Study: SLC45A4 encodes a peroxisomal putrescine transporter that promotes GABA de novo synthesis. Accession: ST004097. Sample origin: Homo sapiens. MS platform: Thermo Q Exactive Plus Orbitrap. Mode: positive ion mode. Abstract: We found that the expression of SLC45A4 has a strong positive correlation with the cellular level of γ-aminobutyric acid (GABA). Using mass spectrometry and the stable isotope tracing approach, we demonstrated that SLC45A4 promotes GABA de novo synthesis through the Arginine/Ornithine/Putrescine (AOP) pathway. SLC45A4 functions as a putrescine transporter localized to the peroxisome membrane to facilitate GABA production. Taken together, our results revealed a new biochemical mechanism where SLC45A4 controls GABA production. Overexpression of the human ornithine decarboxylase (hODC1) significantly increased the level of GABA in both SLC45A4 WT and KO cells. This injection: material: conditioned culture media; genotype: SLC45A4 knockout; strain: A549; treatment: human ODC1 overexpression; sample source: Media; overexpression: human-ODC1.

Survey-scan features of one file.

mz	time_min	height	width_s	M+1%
181.134	7.55	4.6e4	38	-
392.264	7.55	4.4e4	9	-
355.233	7.55	4.3e4	2	-
227.139	7.55	4.0e4	2	-
139.050	7.56	1.2e5	2	-
539.172	7.56	6.9e4	9	-
193.059	7.56	5.5e4	8	-
496.304	7.56	5.3e4	4	-
226.165	7.56	4.6e4	17	-
438.379	7.56	4.4e4	67	-
264.253	7.56	4.3e4	4	-
386.238	7.56	4.2e4	8	-
149.077	7.56	4.1e4	8	-
112.040	7.56	4.1e4	6	-
131.047	7.56	1.5e5	13	-
94.066	7.58	4.0e4	9	-
389.257	7.58	4.0e4	25	-
437.291	7.58	4.9e4	13	-
394.352	7.58	4.3e4	10	-
459.017	7.59	1.0e5	16	-
496.114	7.59	5.6e4	12	-
179.118	7.59	4.5e4	49	-
184.133	7.59	4.1e4	72	-
166.098	7.60	5.2e4	382	-
137.071	7.60	4.0e4	2	-
213.022	7.61	4.0e4	9	-
276.018	7.61	4.1e4	12	-
362.225	7.62	2.0e5	126	-
217.106	7.62	1.0e5	26	-
392.264	7.62	4.0e4	3	-
252.189	7.62	4.9e4	123	-
393.265	7.62	4.3e4	16	-
180.087	7.62	4.2e4	39	-
399.250	7.63	8.6e4	106	-
117.030	7.64	5.3e4	187	-
213.160	7.64	4.1e4	6	-
290.965	7.65	1.9e5	21	-
326.217	7.65	4.2e4	7	-
160.097	7.65	4.0e4	7	-
459.303	7.67	4.5e4	12	-
330.958	7.67	4.9e4	10	-
210.097	7.70	4.0e4	13	-
155.076	7.71	4.2e4	27	-
217.107	7.71	9.1e4	12	-
126.092	7.71	4.0e4	14	-
264.253	7.71	4.0e4	5	-
139.050	7.72	1.4e5	9	-
88.040	7.73	1.0e5	34	-
128.071	7.73	4.0e4	13	-
147.020	7.74	7.7e4	8	-
225.148	7.74	6.7e4	12	-
150.014	7.75	7.4e4	18	-
345.076	7.77	5.4e4	13	-
323.094	7.78	4.2e4	7	-
160.133	7.80	5.3e4	14	-
168.077	7.81	6.2e4	26	-
94.066	7.81	4.0e4	18	-
338.108	7.85	4.8e4	68	-
116.035	7.88	1.2e5	20	-
276.950	7.89	6.3e4	24	-
360.223	7.91	4.0e4	8	-
258.110	7.96	2.3e5	10	16
280.092	7.99	5.6e4	9	-
269.016	8.01	1.3e5	62	-
254.005	8.02	1.7e5	69	-
430.265	8.02	4.5e4	29	-
182.978	8.06	2.1e5	168	-
182.123	8.07	1.6e5	13	-
233.005	8.07	4.1e4	40	-
204.106	8.08	6.2e4	11	-
235.154	8.09	4.3e4	9	-
249.050	8.12	1.1e5	61	-
230.989	8.12	1.1e5	65	-
163.983	8.12	5.0e4	75	-
165.097	8.12	4.7e4	16	-
366.139	8.13	5.5e4	115	-
232.023	8.13	5.1e4	58	-
264.060	8.16	6.8e4	60	-
296.100	8.16	6.5e4	103	-
107.967	8.18	1.2e5	66	-
247.034	8.18	7.0e4	62	-
323.197	8.22	4.0e4	28	-
197.968	8.24	5.8e4	63	-
130.159	8.30	1.1e5	402	-
672.409	8.32	4.4e4	13	-
628.383	8.34	5.5e4	33	-
474.291	8.35	6.4e4	32	-
217.106	8.37	1.2e5	44	-
606.370	8.37	8.6e4	17	-
562.343	8.37	7.8e4	32	-
584.357	8.37	6.1e4	32	61
220.044	8.37	7.5e4	21	-
540.330	8.37	6.2e4	18	-
496.304	8.37	4.7e4	22	-
203.223	8.38	2.7e5	60	-
177.038	8.39	1.0e5	36	-
518.317	8.39	8.6e4	25	-
393.265	8.40	4.5e4	29	-
606.872	8.40	4.3e4	7	-
650.396	8.40	6.0e4	25	-
628.885	8.40	4.3e4	12	-
481.317	8.40	4.1e4	19	-
319.039	8.42	1.4e5	9	-
205.033	8.42	7.3e4	52	-
228.983	8.42	5.3e4	38	-
318.264	8.42	4.4e4	42	-
564.360	8.42	4.1e4	80	-
341.021	8.43	4.1e4	7	-
297.057	8.44	2.7e5	10	-
172.058	8.44	7.7e4	69	-
241.116	8.44	4.2e4	60	-
322.213	8.46	4.2e4	24	-
309.217	8.49	4.5e4	107	-
206.067	8.49	4.1e4	76	-
224.128	8.52	1.9e5	247	-
133.983	8.52	1.1e5	97	-
230.140	8.55	4.0e4	18	-
186.996	8.57	6.8e4	33	-
168.946	8.57	4.4e4	32	-
184.889	8.57	7.5e4	37	-
144.928	8.57	7.2e4	31	-
280.954	8.58	4.6e4	25	-
146.165	8.60	2.2e5	64	-
102.067	8.61	2.2e5	562	-
262.982	8.61	7.6e4	26	-
183.113	8.61	4.0e4	36	-
203.934	8.62	7.0e4	99	-
261.131	8.62	4.3e4	82	-
175.001	8.63	1.3e5	61	-
317.209	8.63	4.5e4	66	-
115.123	8.64	5.7e4	167	-
119.086	8.64	4.4e4	6	-
127.123	8.64	4.1e4	54	-
180.978	8.64	4.8e4	30	-
162.907	8.66	2.9e5	99	-
176.997	8.66	5.6e4	61	-
119.085	8.69	4.5e4	4	-
157.974	8.73	5.4e4	74	-
178.022	8.73	7.7e4	82	-
167.049	8.73	5.0e4	67	-
178.059	8.74	9.2e4	47	-
173.129	8.74	5.1e4	152	-
430.265	8.74	5.0e4	78	-
113.054	8.74	4.4e4	27	-
226.165	8.74	4.2e4	88	-
180.049	8.75	6.5e4	9	-
208.935	8.75	4.2e4	14	-
140.057	8.75	7.8e4	14	-
333.061	8.75	7.2e4	6	-
169.058	8.76	1.0e5	8	-
252.171	8.76	8.5e4	14	-
155.043	8.76	6.6e4	6	-
209.078	8.76	6.6e4	44	-
351.031	8.76	4.2e4	3	-
257.100	8.76	2.8e5	115	-
291.950	8.76	1.8e5	6	-
420.279	8.76	7.4e4	33	-
249.073	8.76	5.3e4	26	-
224.018	8.76	5.3e4	7	-
158.067	8.76	5.2e4	21	-
446.260	8.76	4.1e4	34	-
361.059	8.77	2.6e5	5	-
114.103	8.77	2.3e5	109	-
383.041	8.77	1.3e5	7	-
171.076	8.77	1.3e5	8	-
313.931	8.77	1.2e5	11	-
339.077	8.77	1.1e5	4	-
207.998	8.77	8.9e4	6	-
153.077	8.77	6.9e4	11	-
355.042	8.77	6.4e4	6	-
181.139	8.77	6.4e4	8	-
481.317	8.77	5.4e4	7	-
460.276	8.77	5.3e4	108	-
394.087	8.77	4.9e4	7	-
206.129	8.77	4.6e4	71	-
110.072	8.77	2.6e5	13	-
133.097	8.77	9.9e4	58	-
170.042	8.77	9.1e4	6	-
111.017	8.77	8.6e4	20	-
117.066	8.77	7.4e4	17	-
227.034	8.77	6.5e4	9	-
335.181	8.77	6.2e4	128	-
248.170	8.77	6.1e4	81	-
379.076	8.77	5.6e4	8	-
131.034	8.77	5.4e4	7	-
245.150	8.78	9.9e4	74	-
87.067	8.78	9.0e4	72	-
181.134	8.78	4.3e4	22	-
225.072	8.79	5.6e4	73	-
373.015	8.79	4.8e4	4	-
460.985	8.79	4.6e4	4	-
628.383	8.79	4.3e4	5	-
76.076	8.79	4.2e4	59	-
214.006	8.79	1.8e5	12	-
148.117	8.79	5.9e4	8	-
584.357	8.79	4.6e4	12	-
180.095	8.79	4.6e4	190	-
150.113	8.79	4.1e4	49	-
268.011	8.80	5.2e4	9	-
217.107	8.81	1.1e5	20	-
